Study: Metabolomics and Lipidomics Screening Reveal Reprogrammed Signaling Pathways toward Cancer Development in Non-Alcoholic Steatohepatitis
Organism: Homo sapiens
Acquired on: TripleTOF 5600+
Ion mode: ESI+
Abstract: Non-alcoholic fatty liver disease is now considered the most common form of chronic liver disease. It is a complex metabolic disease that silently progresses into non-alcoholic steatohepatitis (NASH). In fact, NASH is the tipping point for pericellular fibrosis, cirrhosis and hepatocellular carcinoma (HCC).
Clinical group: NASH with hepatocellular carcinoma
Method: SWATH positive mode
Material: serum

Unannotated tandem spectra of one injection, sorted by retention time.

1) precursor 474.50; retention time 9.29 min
(89.0589 60)|(133.0856 68)|(147.0679 31)|(221.0847 38)|(341.0187 100)|(342.0156 37)|(343.0198 28)|(429.0922 41)
(430.0874 27)|(431.0883 28)|(445.1176 74)|(446.1216 31)|(456.7726 29)|(465.2811 29)

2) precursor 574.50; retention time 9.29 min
(89.0576 51)|(133.0846 100)|(177.1101 53)|(545.3155 51)|(553.2455 28)|(553.8254 37)|(554.3336 32)|(562.3376 57)
(562.8465 28)|(564.3591 52)|(567.3289 91)|(567.8258 48)|(569.2896 77)|(572.3246 28)

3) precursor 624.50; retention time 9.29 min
(120.0817 56)|(133.0871 24)|(166.0875 100)|(177.1104 18)|(313.1595 18)|(497.2042 20)|(597.8618 23)|(598.3632 18)
(606.3740 31)|(610.1851 16)|(611.2476 29)|(619.7571 56)|(620.2578 51)|(620.7601 19)

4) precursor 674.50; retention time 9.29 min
(120.0813 40)|(177.0883 100)|(324.1560 48)|(611.2467 26)|(650.3990 27)|(652.4055 32)|(654.2593 37)|(654.7617 48)
(655.2590 39)|(657.2877 29)|(657.7130 23)|(669.3036 27)|(671.3264 21)|(672.4084 27)

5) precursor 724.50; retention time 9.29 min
(120.0802 25)|(177.0865 66)|(324.1563 31)|(654.7562 22)|(698.7880 75)|(699.2828 100)|(699.7842 79)|(700.2841 36)
(709.7773 25)|(710.2744 34)|(710.7755 22)|(717.7665 30)|(718.2631 39)|(718.7585 25)

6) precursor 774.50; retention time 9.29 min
(756.2166 14)|(757.3535 47)|(758.3628 17)|(758.7288 14)|(759.2263 23)|(760.2144 14)|(761.3997 100)|(762.4013 38)
(763.4045 35)|(764.3672 20)|(767.4645 33)|(768.4639 16)|(769.7281 15)|(770.2244 17)

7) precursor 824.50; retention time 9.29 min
(801.3877 32)|(802.3831 18)|(803.3936 7)|(803.4878 7)|(805.4219 100)|(806.4196 44)|(807.4313 29)|(808.4305 14)
(811.4921 15)|(812.4952 9)|(821.5117 6)|(821.7582 6)|(822.0086 7)|(824.4922 27)

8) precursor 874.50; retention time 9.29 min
(850.4479 25)|(851.4550 46)|(852.4734 23)|(853.0287 12)|(853.2760 22)|(853.5247 22)|(853.7795 16)|(855.5226 21)
(856.5258 15)|(868.5145 71)|(869.5143 29)|(870.5268 17)|(872.3099 11)|(872.5445 100)

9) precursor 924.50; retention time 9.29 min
(895.5144 25)|(908.5585 25)|(908.8073 23)|(909.0565 22)|(909.3090 21)|(912.5303 100)|(913.5435 60)|(914.2956 16)
(914.5481 35)|(915.5429 19)|(917.4803 30)|(919.5681 17)|(921.4034 43)|(922.3854 32)

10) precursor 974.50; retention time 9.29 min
(946.5896 23)|(950.5829 23)|(954.5591 23)|(956.5720 88)|(957.5617 77)|(958.5657 44)|(959.3528 100)|(960.3555 58)
(961.3636 30)|(961.5385 40)|(962.3426 23)|(963.5781 22)|(964.5934 22)|(966.5524 25)

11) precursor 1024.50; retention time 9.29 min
(988.2949 15)|(1000.5925 20)|(1001.5772 20)|(1002.2744 14)|(1005.5684 19)|(1009.5637 28)|(1012.5953 14)|(1013.9390 14)
(1016.5952 16)|(1019.1184 17)|(1019.6077 17)|(1020.6353 18)|(1020.9729 16)|(1022.4482 100)

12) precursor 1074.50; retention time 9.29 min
(740.2791 33)|(926.3470 64)|(1045.4172 45)|(1055.5615 64)|(1056.3872 59)|(1056.5615 40)|(1059.0098 38)|(1059.2617 35)
(1059.5280 33)|(1060.3982 100)|(1061.4060 58)|(1062.3975 35)|(1062.6141 45)|(1063.6364 42)

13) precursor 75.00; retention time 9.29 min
(51.0214 5)|(53.0028 14)|(53.0395 6)|(55.0535 5)|(58.0300 4)|(58.0650 3)|(59.0505 100)|(60.0444 5)
(60.0802 13)|(61.0395 12)|(65.0396 3)|(69.0462 24)|(72.0808 8)|(73.0658 6)

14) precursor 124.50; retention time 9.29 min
(58.0643 68)|(59.0483 35)|(59.0713 18)|(65.0375 20)|(69.0679 10)|(70.0645 21)|(72.0812 12)|(73.0633 29)
(77.0376 30)|(79.0528 10)|(105.0340 27)|(114.0896 10)|(118.0859 100)|(122.0974 11)

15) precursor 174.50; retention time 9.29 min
(73.0652 31)|(77.0387 38)|(91.0547 25)|(105.0353 100)|(115.0576 25)|(120.0806 30)|(135.0442 91)|(135.0836 22)
(149.0254 89)|(150.0924 31)|(162.1141 94)|(163.0384 43)|(163.1221 24)|(170.0997 25)

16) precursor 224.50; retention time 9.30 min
(59.0500 16)|(73.0654 100)|(115.0541 13)|(129.0710 11)|(131.1082 32)|(149.0244 37)|(155.0725 18)|(159.0690 12)
(165.0550 10)|(170.0609 19)|(173.0805 22)|(205.1610 34)|(207.1604 43)|(217.1093 36)

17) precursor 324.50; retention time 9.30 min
(133.0887 31)|(241.1050 22)|(255.1108 21)|(256.0939 27)|(283.1042 26)|(301.1203 100)|(302.1076 47)|(303.1066 27)
(307.1101 20)|(315.0862 27)|(317.1102 23)|(317.1909 31)|(321.1349 23)|(322.1888 22)

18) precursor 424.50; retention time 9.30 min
(89.0599 71)|(131.0697 15)|(133.0867 100)|(177.1131 62)|(195.1305 14)|(221.1416 24)|(371.2228 13)|(384.2361 19)
(406.2520 25)|(409.1888 23)|(411.1464 17)|(413.1537 18)|(414.7673 39)|(415.2563 33)

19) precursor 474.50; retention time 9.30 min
(89.0601 44)|(133.0861 83)|(177.1124 43)|(221.0836 34)|(341.0208 100)|(342.0185 37)|(429.0903 70)|(445.1215 74)
(446.1241 36)|(453.2102 54)|(456.7754 44)|(457.2760 30)|(459.1761 30)|(465.2881 51)

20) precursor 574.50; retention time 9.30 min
(89.0587 40)|(133.0846 67)|(177.1120 46)|(283.1730 20)|(545.3130 33)|(553.8316 40)|(554.3302 35)|(562.3450 48)
(562.8420 24)|(564.3585 37)|(567.3342 100)|(567.8292 41)|(569.3015 61)|(570.3029 24)

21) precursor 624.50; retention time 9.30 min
(120.0796 69)|(133.0850 24)|(166.0852 100)|(177.1070 21)|(313.1534 20)|(382.1703 15)|(497.1973 24)|(597.8557 20)
(606.3695 18)|(611.2380 31)|(619.7500 46)|(619.8666 15)|(620.2513 40)|(620.7529 18)

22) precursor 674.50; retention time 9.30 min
(120.0804 47)|(177.0869 100)|(324.1552 46)|(497.1975 31)|(611.2428 26)|(652.4139 24)|(654.2616 29)|(654.7637 36)
(655.2639 22)|(657.2855 25)|(657.7084 29)|(668.6997 21)|(669.3068 23)|(672.4058 27)

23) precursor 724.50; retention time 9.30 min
(120.0812 30)|(177.0883 70)|(324.1590 33)|(654.7609 23)|(698.7909 69)|(699.2882 100)|(699.7875 72)|(700.2864 31)
(709.7790 24)|(710.2808 33)|(717.7693 30)|(718.2664 38)|(718.7646 25)|(721.2678 23)

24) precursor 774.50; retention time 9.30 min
(752.2775 22)|(752.4705 20)|(757.3503 54)|(758.2224 21)|(758.3491 23)|(759.2289 25)|(761.3976 100)|(762.3960 30)
(763.4303 33)|(764.3688 20)|(766.4882 19)|(767.4609 43)|(768.4652 20)|(770.2275 24)

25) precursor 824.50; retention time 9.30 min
(797.4868 6)|(801.2415 6)|(801.3842 32)|(802.3872 15)|(805.4182 100)|(806.4205 40)|(807.4264 31)|(808.4395 15)
(811.4875 16)|(812.4875 10)|(814.5020 6)|(821.2591 6)|(821.5055 11)|(822.0103 7)

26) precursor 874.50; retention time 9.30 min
(850.4503 28)|(851.4575 46)|(852.4742 25)|(853.2748 27)|(853.5292 26)|(853.7750 16)|(855.5180 26)|(856.3464 17)
(856.5227 17)|(858.5231 15)|(868.5129 71)|(869.5163 31)|(872.3257 31)|(872.5403 100)

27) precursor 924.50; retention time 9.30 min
(895.5145 22)|(908.5649 20)|(908.8141 30)|(909.0594 31)|(909.3164 29)|(912.3026 22)|(912.5436 100)|(913.5412 58)
(914.5437 35)|(917.5080 55)|(918.5155 34)|(919.5188 32)|(921.3998 39)|(922.4077 19)

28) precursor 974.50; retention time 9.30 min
(951.5669 14)|(953.5443 18)|(956.5714 100)|(957.5644 56)|(958.5823 23)|(959.3443 51)|(960.3586 31)|(960.5799 19)
(961.3594 28)|(961.5253 49)|(962.5305 23)|(963.5662 16)|(970.3068 14)|(971.3743 17)

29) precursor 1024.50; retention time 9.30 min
(1001.5803 20)|(1002.5991 14)|(1003.5989 11)|(1004.2990 16)|(1006.5417 13)|(1007.9287 11)|(1009.5235 13)|(1010.5614 11)
(1017.5944 12)|(1018.6102 20)|(1019.6116 12)|(1021.2990 13)|(1021.5314 24)|(1022.4514 100)

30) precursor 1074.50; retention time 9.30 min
(740.2950 47)|(909.3306 37)|(926.3362 97)|(927.3458 47)|(1045.4229 54)|(1055.5549 71)|(1056.4003 53)|(1056.5380 37)
(1059.2655 40)|(1060.3986 100)|(1061.3966 65)|(1062.6222 46)|(1063.6387 33)|(1064.6351 35)

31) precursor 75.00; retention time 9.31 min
(51.0238 9)|(53.0003 13)|(53.0394 9)|(55.0171 7)|(55.0535 8)|(58.0598 6)|(59.0487 100)|(60.0826 7)
(61.0321 6)|(61.0409 9)|(69.0436 31)|(70.0654 7)|(72.0795 6)|(73.0643 20)

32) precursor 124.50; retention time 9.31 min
(58.0643 48)|(59.0484 26)|(59.0715 13)|(65.0387 11)|(70.0640 15)|(72.0814 12)|(73.0631 24)|(77.0377 19)
(91.0537 10)|(105.0329 16)|(114.0644 10)|(118.0848 100)|(120.0794 9)|(121.0282 14)

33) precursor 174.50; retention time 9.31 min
(59.0485 29)|(73.0650 31)|(77.0389 71)|(84.9599 27)|(91.0546 28)|(105.0345 86)|(133.0675 27)|(135.0455 91)
(149.0257 66)|(150.0921 46)|(157.0910 24)|(159.0896 30)|(162.1146 100)|(163.0401 44)

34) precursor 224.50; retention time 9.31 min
(59.0482 11)|(73.0637 100)|(91.0527 8)|(131.1057 35)|(149.0223 34)|(155.0679 16)|(159.0665 12)|(165.0533 11)
(170.0574 15)|(173.0793 19)|(205.1589 27)|(207.1570 42)|(217.1066 46)|(220.1772 10)

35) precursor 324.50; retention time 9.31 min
(111.1163 38)|(133.0842 33)|(241.0957 41)|(255.1147 52)|(256.0981 43)|(283.1088 43)|(295.2110 40)|(301.1176 100)
(302.1037 54)|(303.1357 39)|(307.1113 37)|(317.1159 44)|(317.1935 70)|(321.1342 31)

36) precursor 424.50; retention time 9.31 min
(89.0602 65)|(133.0868 100)|(177.1123 53)|(221.1385 19)|(243.1521 15)|(384.2398 23)|(393.2275 19)|(404.2384 20)
(406.2495 29)|(407.1805 16)|(411.1471 18)|(413.2523 21)|(414.7647 39)|(415.2646 29)

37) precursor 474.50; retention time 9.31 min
(89.0582 66)|(133.0849 94)|(147.0656 37)|(177.1100 32)|(221.0848 32)|(341.0202 100)|(369.1226 34)|(429.0922 45)
(445.1155 89)|(446.1192 35)|(448.2610 28)|(456.7684 43)|(457.2719 35)|(465.2841 44)

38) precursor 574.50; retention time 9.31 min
(89.0586 45)|(133.0848 79)|(177.1105 30)|(239.1447 24)|(545.3173 53)|(553.3188 27)|(553.8275 41)|(554.3245 37)
(562.3427 58)|(564.3566 32)|(567.3272 97)|(567.8298 30)|(569.2987 100)|(570.2931 41)

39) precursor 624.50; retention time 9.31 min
(120.0802 58)|(133.0851 30)|(166.0862 100)|(177.1089 21)|(313.1551 20)|(497.1982 20)|(589.3456 22)|(597.8593 31)
(606.3731 30)|(611.2394 32)|(611.3565 19)|(619.7544 56)|(620.2557 67)|(620.7581 31)

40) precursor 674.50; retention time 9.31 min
(120.0803 51)|(133.0857 30)|(177.0884 100)|(324.1559 39)|(650.3980 37)|(652.4106 32)|(654.2589 42)|(654.7645 33)
(657.7132 36)|(658.2142 26)|(664.3975 29)|(669.3113 35)|(672.4118 50)|(672.9129 28)

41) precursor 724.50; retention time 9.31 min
(120.0805 28)|(177.0880 65)|(324.1581 30)|(698.7876 65)|(699.2855 100)|(699.7845 67)|(700.2870 37)|(700.7814 24)
(709.7765 30)|(710.2707 35)|(717.3745 23)|(717.7632 33)|(718.2617 37)|(721.2661 24)

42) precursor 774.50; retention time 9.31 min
(752.2606 22)|(754.4504 18)|(757.3581 74)|(758.3668 26)|(759.2286 21)|(761.3953 100)|(762.3906 39)|(763.4073 40)
(764.3970 19)|(766.2265 19)|(767.4586 42)|(768.4622 18)|(769.4755 22)|(770.2208 19)

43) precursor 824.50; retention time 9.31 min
(669.2921 8)|(801.3821 37)|(802.3915 14)|(805.4171 100)|(806.4230 48)|(807.4247 31)|(808.8199 9)|(811.4843 13)
(812.4943 8)|(817.4882 7)|(821.5034 9)|(821.7609 9)|(822.2649 8)|(822.4823 8)

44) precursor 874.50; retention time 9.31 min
(850.4461 26)|(851.4570 52)|(852.4775 27)|(853.2816 22)|(853.5294 33)|(853.7835 16)|(856.3467 56)|(856.5122 17)
(857.3557 31)|(868.5137 57)|(869.5261 36)|(870.5268 15)|(872.3242 95)|(872.5457 100)

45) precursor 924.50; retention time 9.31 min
(895.5183 30)|(905.5516 28)|(908.3060 22)|(908.8145 26)|(909.0588 31)|(909.3181 28)|(909.5518 23)|(912.5470 100)
(913.5358 50)|(914.5599 32)|(915.5577 20)|(917.4976 36)|(918.5149 30)|(921.3976 40)

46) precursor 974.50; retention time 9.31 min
(939.5421 13)|(952.2525 16)|(956.5665 100)|(957.5626 47)|(958.5690 37)|(959.3481 28)|(959.5680 15)|(960.3364 15)
(961.5153 42)|(962.5333 20)|(963.5884 13)|(964.3436 15)|(964.5832 12)|(971.3387 14)

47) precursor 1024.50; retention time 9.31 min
(1001.2905 21)|(1001.5944 26)|(1002.5884 27)|(1005.5677 18)|(1011.5975 17)|(1014.5729 18)|(1015.3608 17)|(1016.6124 16)
(1018.5975 18)|(1019.6251 16)|(1020.3020 21)|(1020.6036 16)|(1021.5317 18)|(1022.4404 100)

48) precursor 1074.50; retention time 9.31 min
(740.2902 35)|(869.3391 41)|(926.3490 100)|(927.3491 62)|(1045.4259 51)|(1055.5485 93)|(1056.4019 64)|(1056.5583 49)
(1059.2646 34)|(1060.4071 69)|(1062.6470 36)|(1063.6370 39)|(1067.5891 50)|(1068.5841 46)

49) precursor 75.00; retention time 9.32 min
(51.0251 3)|(53.0016 14)|(53.0391 6)|(55.0536 7)|(56.0485 5)|(58.0369 4)|(58.0647 6)|(59.0500 100)
(60.0503 16)|(61.0380 19)|(65.0368 6)|(67.0463 9)|(69.0445 20)|(70.0644 6)

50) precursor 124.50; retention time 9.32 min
(58.0660 65)|(59.0498 19)|(59.0733 24)|(65.0393 19)|(70.0655 24)|(72.0826 12)|(73.0661 27)|(77.0393 29)
(91.0540 15)|(105.0341 34)|(109.0689 12)|(118.0880 100)|(121.0316 15)|(122.0971 13)

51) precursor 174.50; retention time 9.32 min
(70.0653 29)|(77.0386 74)|(79.0545 31)|(91.0534 36)|(105.0339 100)|(105.0694 35)|(120.0833 30)|(133.0681 32)
(135.0442 99)|(135.1059 40)|(149.0251 60)|(150.0911 38)|(162.1137 93)|(163.0399 42)

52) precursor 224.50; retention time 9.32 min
(59.0490 13)|(73.0639 100)|(115.0518 10)|(131.1053 31)|(149.0229 27)|(155.0693 18)|(165.0542 10)|(170.0587 17)
(173.0797 17)|(205.1587 34)|(207.1597 37)|(217.1059 41)|(219.1735 8)|(220.1847 11)

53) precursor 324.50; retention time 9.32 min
(255.1139 34)|(256.0980 27)|(257.1108 18)|(280.1961 19)|(283.1093 20)|(295.2140 36)|(297.1595 18)|(301.1273 100)
(302.1062 24)|(305.1573 34)|(314.2260 19)|(317.1157 36)|(317.1952 38)|(321.1341 22)

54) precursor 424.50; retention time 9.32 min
(89.0601 70)|(133.0866 100)|(177.1116 53)|(185.1162 15)|(221.1408 21)|(384.2408 16)|(392.7504 22)|(393.2496 22)
(404.2375 19)|(406.2487 27)|(412.7475 18)|(414.7618 50)|(415.2634 53)|(417.2041 19)

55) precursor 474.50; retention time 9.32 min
(89.0585 55)|(133.0837 69)|(177.1116 35)|(341.0149 76)|(369.1213 32)|(429.0884 55)|(430.0836 32)|(445.1164 100)
(446.1185 42)|(447.1147 43)|(453.2093 37)|(456.7673 58)|(457.2716 32)|(465.2817 46)

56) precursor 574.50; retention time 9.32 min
(89.0589 28)|(133.0844 49)|(177.1103 31)|(545.3168 33)|(553.3105 38)|(553.8257 28)|(554.3246 21)|(562.3390 47)
(564.3573 37)|(567.3268 76)|(567.8307 24)|(568.3114 29)|(569.2950 100)|(570.2996 31)

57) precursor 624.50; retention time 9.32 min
(120.0796 58)|(133.0847 28)|(166.0862 100)|(177.1095 22)|(313.1542 16)|(497.1998 26)|(597.8580 25)|(606.3733 26)
(606.8751 19)|(611.2431 32)|(611.3581 20)|(619.7524 49)|(620.2545 56)|(620.7570 23)

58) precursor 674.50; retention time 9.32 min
(120.0807 44)|(133.0856 31)|(177.0882 100)|(324.1570 39)|(497.2021 27)|(650.3995 29)|(650.8942 30)|(654.2624 33)
(654.7678 30)|(655.3831 37)|(663.8970 26)|(664.3937 26)|(669.3079 28)|(672.4147 50)

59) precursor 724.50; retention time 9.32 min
(120.0803 25)|(177.0870 63)|(324.1557 29)|(654.7524 19)|(698.7879 57)|(699.2839 100)|(699.7850 70)|(700.2864 37)
(709.7777 34)|(710.2757 42)|(717.7658 33)|(718.2640 37)|(718.7565 25)|(720.7709 19)

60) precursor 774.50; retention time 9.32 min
(757.3572 74)|(758.3557 36)|(759.2307 36)|(759.3724 26)|(761.3885 100)|(762.3905 53)|(763.4176 33)|(764.3553 32)
(766.4796 23)|(767.4621 46)|(768.4576 23)|(769.3527 23)|(769.7177 25)|(770.4644 21)

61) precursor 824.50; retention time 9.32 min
(651.2820 14)|(669.2923 17)|(801.3907 45)|(802.3973 14)|(803.3886 13)|(804.4964 9)|(805.4211 100)|(806.4236 47)
(807.4187 31)|(808.4550 15)|(811.4952 16)|(812.4879 9)|(821.7598 10)|(822.0060 11)

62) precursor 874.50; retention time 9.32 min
(850.4506 32)|(851.4623 45)|(853.0314 21)|(853.2783 22)|(853.5323 26)|(855.5080 17)|(856.3489 70)|(857.3526 39)
(863.5195 15)|(868.5159 53)|(869.5209 33)|(870.5289 21)|(872.3259 100)|(872.5497 81)

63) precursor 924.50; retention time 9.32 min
(895.5292 17)|(905.5569 17)|(908.5616 22)|(908.8154 22)|(909.0672 31)|(909.3142 23)|(909.5701 23)|(912.5449 100)
(913.5374 45)|(914.5424 26)|(917.5005 26)|(918.5268 33)|(921.4012 39)|(922.4231 23)

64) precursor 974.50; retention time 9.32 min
(940.5630 14)|(956.5681 100)|(957.5659 78)|(958.5679 44)|(959.3475 26)|(959.5680 16)|(960.3506 23)|(960.6005 14)
(961.5189 45)|(962.5297 30)|(963.5622 15)|(963.8481 16)|(964.5745 16)|(965.0871 15)

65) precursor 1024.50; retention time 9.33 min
(1001.5840 23)|(1002.5824 25)|(1005.5880 24)|(1006.6086 21)|(1008.5762 22)|(1009.3406 24)|(1009.6005 20)|(1010.5923 22)
(1011.3377 21)|(1011.6447 20)|(1015.5756 25)|(1018.1125 28)|(1018.5997 21)|(1022.4595 100)

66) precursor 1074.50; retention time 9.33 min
(926.3483 66)|(1045.4222 44)|(1046.4292 41)|(1055.5502 100)|(1056.3895 48)|(1056.5458 96)|(1059.0096 36)|(1060.3954 48)
(1061.3938 37)|(1062.6368 51)|(1062.9957 35)|(1063.3160 44)|(1065.5441 42)|(1068.6141 34)

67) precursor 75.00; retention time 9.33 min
(51.0209 7)|(53.0038 4)|(53.0373 10)|(55.0528 5)|(56.0491 5)|(58.0272 3)|(58.0642 5)|(59.0491 100)
(60.0782 10)|(61.0326 11)|(65.0386 4)|(68.0519 3)|(69.0434 21)|(70.0643 17)

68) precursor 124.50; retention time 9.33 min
(58.0649 74)|(59.0497 32)|(59.0726 18)|(65.0380 18)|(70.0650 19)|(72.0813 13)|(73.0640 30)|(77.0385 22)
(105.0340 25)|(108.0797 12)|(118.0867 100)|(120.0774 13)|(121.0294 16)|(122.0975 15)

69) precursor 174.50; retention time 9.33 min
(73.0630 33)|(77.0377 60)|(91.0530 40)|(105.0315 67)|(115.0526 32)|(135.0421 100)|(135.0976 46)|(149.0216 85)
(150.0896 56)|(151.1019 44)|(159.0801 40)|(162.1118 99)|(163.0380 50)|(170.0973 34)

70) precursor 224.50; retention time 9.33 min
(59.0481 9)|(73.0638 100)|(115.0544 9)|(131.1056 31)|(149.0218 27)|(155.0683 15)|(159.0644 9)|(165.0517 11)
(170.0598 17)|(173.0817 19)|(205.1575 34)|(207.1592 41)|(217.1073 48)|(220.1828 12)

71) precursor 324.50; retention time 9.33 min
(133.0880 31)|(163.0879 31)|(197.9295 27)|(213.0410 54)|(227.1177 27)|(242.0949 40)|(255.1195 28)|(256.0958 29)
(283.1852 26)|(295.2099 27)|(301.1362 100)|(302.1091 55)|(303.1029 36)|(317.1194 39)

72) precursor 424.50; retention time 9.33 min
(89.0590 63)|(133.0852 100)|(175.1003 16)|(177.1115 41)|(221.0830 14)|(221.1385 26)|(309.1928 15)|(403.1922 15)
(406.2497 19)|(413.2590 14)|(414.7630 17)|(415.2530 24)|(419.1691 14)|(421.1817 15)

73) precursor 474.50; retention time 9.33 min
(89.0587 65)|(133.0842 87)|(177.1107 46)|(221.0853 30)|(341.0148 100)|(369.1174 35)|(429.0892 53)|(445.1170 91)
(447.1165 32)|(453.2111 30)|(456.7683 52)|(457.2736 52)|(465.2756 27)|(470.2762 30)

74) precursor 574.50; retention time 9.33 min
(89.0599 31)|(133.0868 48)|(177.1122 22)|(545.3156 20)|(553.3196 45)|(553.8262 16)|(554.3280 32)|(562.3438 32)
(564.3545 23)|(565.2823 15)|(567.3291 41)|(567.8297 25)|(569.2948 100)|(570.2941 21)

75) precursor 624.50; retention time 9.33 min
(120.0797 70)|(133.0852 37)|(166.0860 100)|(177.1101 28)|(497.1983 25)|(597.8551 28)|(606.3705 30)|(610.1848 19)
(611.2410 32)|(611.3550 21)|(619.7517 58)|(619.8740 19)|(620.2515 70)|(620.7563 26)

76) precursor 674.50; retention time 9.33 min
(120.0796 41)|(177.0861 100)|(324.1534 47)|(611.2437 29)|(642.3807 29)|(650.3890 33)|(650.8997 31)|(654.2627 37)
(654.7579 48)|(655.2604 37)|(663.8924 38)|(669.3013 29)|(672.4078 53)|(672.9117 29)

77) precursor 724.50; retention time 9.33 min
(120.0796 29)|(177.0860 79)|(324.1526 39)|(698.7852 74)|(699.2823 100)|(699.7806 74)|(700.2820 45)|(700.7765 25)
(709.7734 37)|(710.2728 53)|(717.7620 36)|(718.2608 59)|(718.7620 34)|(721.2626 31)

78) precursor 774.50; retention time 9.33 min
(757.3590 85)|(758.2191 29)|(758.3661 29)|(758.7278 19)|(759.2227 35)|(761.4014 100)|(762.4060 37)|(763.4146 27)
(764.4107 26)|(767.4664 33)|(768.4625 23)|(769.7321 24)|(769.9766 22)|(770.2261 30)

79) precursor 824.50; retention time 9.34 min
(651.2781 12)|(669.2849 18)|(801.3784 43)|(802.3948 19)|(803.3881 14)|(805.4221 100)|(806.4218 54)|(807.4285 35)
(808.4476 13)|(811.4882 19)|(815.5082 10)|(821.2623 10)|(821.5051 11)|(824.4902 39)

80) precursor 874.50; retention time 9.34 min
(850.4520 28)|(851.4620 36)|(853.2769 16)|(853.5255 23)|(853.7805 14)|(855.5184 12)|(856.3568 57)|(856.7801 10)
(857.3549 36)|(858.3464 14)|(868.5139 41)|(869.5178 26)|(872.3241 100)|(872.5454 46)

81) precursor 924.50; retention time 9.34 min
(895.5245 19)|(908.5532 36)|(908.8086 32)|(909.0587 30)|(909.3162 32)|(909.5601 20)|(912.5410 100)|(913.5317 49)
(914.5474 26)|(917.5015 49)|(918.4962 22)|(919.5348 20)|(921.3997 42)|(922.3930 26)

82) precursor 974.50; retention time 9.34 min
(939.5325 21)|(953.5162 16)|(956.5627 100)|(957.5605 65)|(958.5623 25)|(959.3421 17)|(960.3456 14)|(960.5778 19)
(961.5265 40)|(962.5290 19)|(963.5626 14)|(964.5689 20)|(966.8250 17)|(967.8518 16)

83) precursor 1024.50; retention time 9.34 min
(1001.6072 19)|(1005.0812 19)|(1005.5253 20)|(1013.5972 20)|(1014.2564 21)|(1015.0184 21)|(1016.9763 19)|(1018.6093 19)
(1018.9044 20)|(1019.6003 24)|(1020.6221 22)|(1021.5472 33)|(1021.9412 19)|(1022.4499 100)

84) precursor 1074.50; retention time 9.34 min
(926.3503 53)|(927.3499 44)|(1045.4338 50)|(1046.4279 46)|(1053.5305 47)|(1054.6097 45)|(1055.5679 100)|(1056.4001 88)
(1056.5500 52)|(1060.4156 48)|(1061.3921 64)|(1062.6367 60)|(1063.6368 61)|(1067.5786 100)

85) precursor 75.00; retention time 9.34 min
(53.0034 10)|(53.0396 4)|(56.0491 7)|(58.0287 5)|(58.0662 4)|(58.8691 7)|(59.0502 100)|(60.0481 11)
(60.0834 9)|(61.0361 18)|(69.0452 32)|(70.0660 10)|(72.0820 5)|(73.0662 6)

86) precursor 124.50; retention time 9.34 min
(55.0533 13)|(58.0646 71)|(59.0476 24)|(59.0721 24)|(65.0386 19)|(67.0525 11)|(70.0640 16)|(72.0798 14)
(73.0637 25)|(77.0383 30)|(105.0321 28)|(114.0657 14)|(118.0852 100)|(121.0310 19)

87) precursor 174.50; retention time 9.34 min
(72.0437 24)|(73.0644 38)|(77.0379 36)|(105.0329 72)|(115.0531 23)|(121.0947 22)|(135.0431 61)|(135.0959 22)
(149.0225 73)|(150.0917 48)|(151.0992 22)|(162.1120 100)|(163.0400 41)|(163.1190 22)

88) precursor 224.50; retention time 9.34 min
(59.0482 13)|(73.0637 100)|(129.0683 10)|(131.1061 34)|(141.0050 8)|(149.0226 32)|(155.0703 16)|(165.0550 17)
(170.0601 18)|(173.0799 24)|(205.1600 35)|(207.1576 39)|(217.1067 46)|(220.1838 12)

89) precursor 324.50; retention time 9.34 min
(241.1054 35)|(255.1067 36)|(267.1218 31)|(283.1081 33)|(295.2159 30)|(301.1322 100)|(302.1030 31)|(307.1201 30)
(309.1173 26)|(311.1413 27)|(313.1672 32)|(315.0940 35)|(317.1151 48)|(317.1970 29)

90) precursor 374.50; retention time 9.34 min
(89.0582 37)|(133.0854 74)|(149.0234 84)|(266.9975 59)|(273.1241 26)|(355.0728 77)|(355.1244 29)|(356.0699 40)
(359.1606 33)|(361.1402 100)|(367.2039 28)|(368.1846 26)|(371.1055 57)|(372.1020 30)

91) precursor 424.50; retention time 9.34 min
(89.0596 75)|(133.0854 100)|(177.1122 55)|(221.0829 18)|(221.1365 33)|(265.1634 18)|(295.1033 18)|(393.2180 19)
(406.2461 22)|(411.1487 23)|(414.7597 24)|(415.2550 39)|(417.1700 21)|(419.1509 19)
